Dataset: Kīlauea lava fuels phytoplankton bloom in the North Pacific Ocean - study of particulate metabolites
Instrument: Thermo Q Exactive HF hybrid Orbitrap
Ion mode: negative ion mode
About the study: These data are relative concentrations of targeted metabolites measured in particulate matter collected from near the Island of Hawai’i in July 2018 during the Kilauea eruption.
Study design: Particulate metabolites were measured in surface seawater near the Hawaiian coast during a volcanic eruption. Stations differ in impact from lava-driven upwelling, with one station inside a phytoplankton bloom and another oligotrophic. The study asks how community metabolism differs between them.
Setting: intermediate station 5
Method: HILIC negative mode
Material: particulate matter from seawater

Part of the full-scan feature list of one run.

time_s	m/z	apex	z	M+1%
12	61.0086	1.2e5	-	-
12	176.8946	1.1e5	-	-
13	192.9109	2.4e5	-	-
13	273.8834	1.7e5	-	-
13	337.0503	1.1e5	-	-
13	60.9752	1.1e5	-	-
14	61.0044	1.1e5	-	-
14	167.8360	1.0e5	-	-
15	169.8333	1.4e5	-	-
15	227.0574	1.3e5	-	-
15	172.0066	9.0e4	-	-
15	224.0385	7.6e4	-	-
16	211.2818	1.3e5	-	-
16	212.8722	1.3e5	-	-
16	148.1123	1.3e5	-	-
16	102.0549	1.2e5	-	-
16	280.2648	9.9e4	-	-
16	274.8809	6.1e4	-	-
17	82.0399	3.2e5	-	-
17	196.9029	2.1e5	-	-
17	208.0437	1.1e5	-	-
17	132.8669	1.1e5	-	-
18	283.6378	1.5e5	-	-
18	135.0349	7.4e4	-	-
19	92.0494	2.5e5	-	-
19	61.0163	1.4e5	-	-
20	61.0270	1.9e5	-	-
20	60.9667	1.5e5	-	-
20	84.0079	1.1e5	-	-
20	238.8700	9.3e4	-	-
21	60.9474	2.1e5	-	-
21	61.0359	2.0e5	-	-
21	240.8708	1.3e5	-	-
21	473.2831	1.1e5	-	-
21	222.9697	9.9e4	-	-
22	117.0910	1.0e5	-	-
22	60.9757	9.6e4	-	-
22	350.8611	8.3e4	-	-
22	63.9611	8.3e4	-	-
23	227.7540	1.3e5	-	-
24	61.0268	2.0e5	-	-
25	210.9315	1.2e5	-	-
25	283.6292	1.1e5	-	-
25	61.0092	9.9e4	-	-
25	157.0114	9.3e4	-	-
27	164.0345	9.8e4	-	-
28	227.7506	1.4e5	-	-
28	212.0171	8.3e4	-	-
28	61.0049	1.0e5	-	-
28	233.1543	7.3e4	-	-
28	109.9410	7.1e4	-	-
30	60.9730	1.5e5	-	-
30	273.8837	7.9e4	-	-
30	281.2489	6.2e4	-	-
32	227.7448	1.3e5	-	-
32	60.9756	1.2e5	-	-
32	79.9561	8.0e4	-	-
33	268.0714	6.2e4	-	-
34	235.1213	1.1e5	-	-
34	310.9024	6.8e4	-	-
35	61.0169	2.1e5	-	-
35	60.9667	1.8e5	-	-
35	125.8991	7.6e4	-	-
36	109.0397	1.6e5	-	-
37	84.0079	1.1e5	-	-
38	311.1690	1.1e5	-	-
38	172.0066	8.0e4	-	-
38	238.8703	6.4e4	-	-
39	107.0352	2.5e5	-	-
41	167.8358	5.8e4	-	-
42	61.0082	1.4e5	-	-
42	61.0106	1.2e5	-	-
42	250.1450	7.9e4	-	-
44	246.0575	9.3e4	-	-
44	286.9123	8.7e4	-	-
46	227.7403	1.2e5	-	-
46	256.0861	9.9e4	-	-
46	208.0437	7.4e4	-	-
47	61.0268	1.7e5	-	-
47	61.0169	1.1e5	-	-
47	281.2488	6.9e4	-	-
47	129.0912	5.8e4	-	-
48	238.1086	7.5e4	-	-
50	107.0352	1.7e5	-	-
51	60.8695	3.2e5	-	-
51	286.9123	7.2e4	-	-
52	60.9770	1.3e5	-	-
52	227.7362	1.3e5	-	-
53	206.1627	7.3e4	-	-
53	125.8991	6.9e4	-	-
54	61.0073	1.1e5	-	-
54	72.9919	9.5e4	-	-
54	250.1452	6.5e4	-	-
57	280.2648	1.1e5	-	-
57	239.1130	6.8e4	-	-
59	377.1427	1.5e5	-	-
60	61.0038	1.3e5	-	-
60	222.9697	6.4e4	-	-
61	313.9316	8.5e4	-	-
61	61.0162	8.4e4	-	-
61	156.9433	8.4e4	-	-
62	232.9246	2.5e5	-	-
62	60.9591	8.9e4	-	-
62	281.2489	8.0e4	-	-
62	157.0116	6.7e4	-	-
63	366.0356	1.6e5	-	-
63	164.0346	1.0e5	-	-
63	227.0574	7.3e4	-	-
64	411.0902	1.2e5	-	-
64	226.1084	5.8e4	-	-
65	61.0085	1.3e5	-	-
67	61.0108	1.3e5	-	-
67	227.7319	9.7e4	-	-
68	60.9669	1.2e5	-	-
68	310.9023	1.1e5	-	-
68	239.1068	5.2e4	-	-
71	60.8694	2.6e5	-	-
71	250.1451	6.4e4	-	-
72	137.0266	8.4e4	-	-
72	115.0391	6.2e4	-	-
74	227.7274	1.3e5	-	-
74	235.9536	1.2e5	-	-
74	199.1698	9.7e4	-	-
74	61.0105	9.0e4	-	-
75	61.0359	1.3e5	-	-
75	84.0079	9.4e4	-	-
75	562.8745	7.9e4	-	-
76	61.0042	1.2e5	-	-
77	61.0015	2.9e5	-	-
78	132.8669	5.5e4	-	-
78	60.8694	2.9e5	-	-
78	208.9342	2.5e5	-	-
78	246.0574	7.6e4	-	-
79	268.0714	9.8e4	-	-
79	338.9100	6.4e4	-	-
81	214.0809	3.2e5	-	-
81	292.8918	1.6e5	-	-
81	426.8391	5.3e4	-	-
82	60.9475	1.6e5	-	-
83	227.7255	1.2e5	-	-
83	156.9433	9.4e4	-	-
84	60.9565	2.0e5	-	-
84	226.1084	9.3e4	-	-
84	117.0182	6.5e4	-	-
85	125.8988	6.8e4	-	-
86	60.9792	1.3e5	-	-
86	60.9754	1.1e5	-	-
87	399.0316	2.1e5	-	-
87	109.0396	1.3e5	-	-
88	60.8694	3.4e5	-	-
88	325.1844	1.3e5	-	-
88	283.6293	8.8e4	-	-
89	247.1012	3.4e5	-	-
89	311.1690	3.2e5	-	-
89	61.0269	2.0e5	-	-
89	265.1481	1.4e5	-	-
89	317.1396	1.4e5	-	-
89	79.9561	9.9e4	-	-
89	211.2818	9.1e4	-	-
90	214.0799	3.0e5	-	-
91	61.0013	3.3e5	-	-
92	251.0958	2.2e5	-	-
92	278.9914	1.9e5	-	-
92	60.9573	1.6e5	-	-
92	311.1325	1.4e5	-	-
93	212.9788	2.6e5	-	-
93	239.1292	1.5e5	-	-
93	208.0435	1.1e5	-	-
93	363.0185	2.4e5	-	-
93	279.0101	1.9e5	-	-
93	277.1448	1.5e5	-	-
93	197.1542	1.4e5	-	-
93	371.0776	1.3e5	-	-
93	277.1810	7.4e4	-	-
94	400.8527	2.6e5	-	-
94	309.1712	2.0e5	-	-
94	227.2014	1.9e5	-	-
94	341.1429	1.1e5	-	-
94	402.8505	1.1e5	-	-
94	305.0822	9.9e4	-	-
95	398.8548	1.2e5	-	-
96	199.1698	3.2e5	-	-
96	229.1444	1.5e5	-	-
96	61.0088	1.3e5	-	-
97	60.9732	1.4e5	-	-
97	194.9395	1.1e5	-	-
98	185.1542	2.7e5	-	-
98	401.0880	2.2e5	-	-
98	230.9968	1.9e5	-	-
98	201.1492	1.1e5	-	-
98	249.1498	9.0e4	-	-
99	214.0810	2.7e5	-	-
99	162.9817	2.4e5	-	-
99	118.9915	2.2e5	-	-
99	227.1649	1.2e5	-	-
99	201.0509	8.8e4	-	-
100	107.0352	3.3e5	-	-
100	61.0095	1.4e5	-	-
100	87.0076	8.1e4	-	-
100	286.9124	8.0e4	-	-
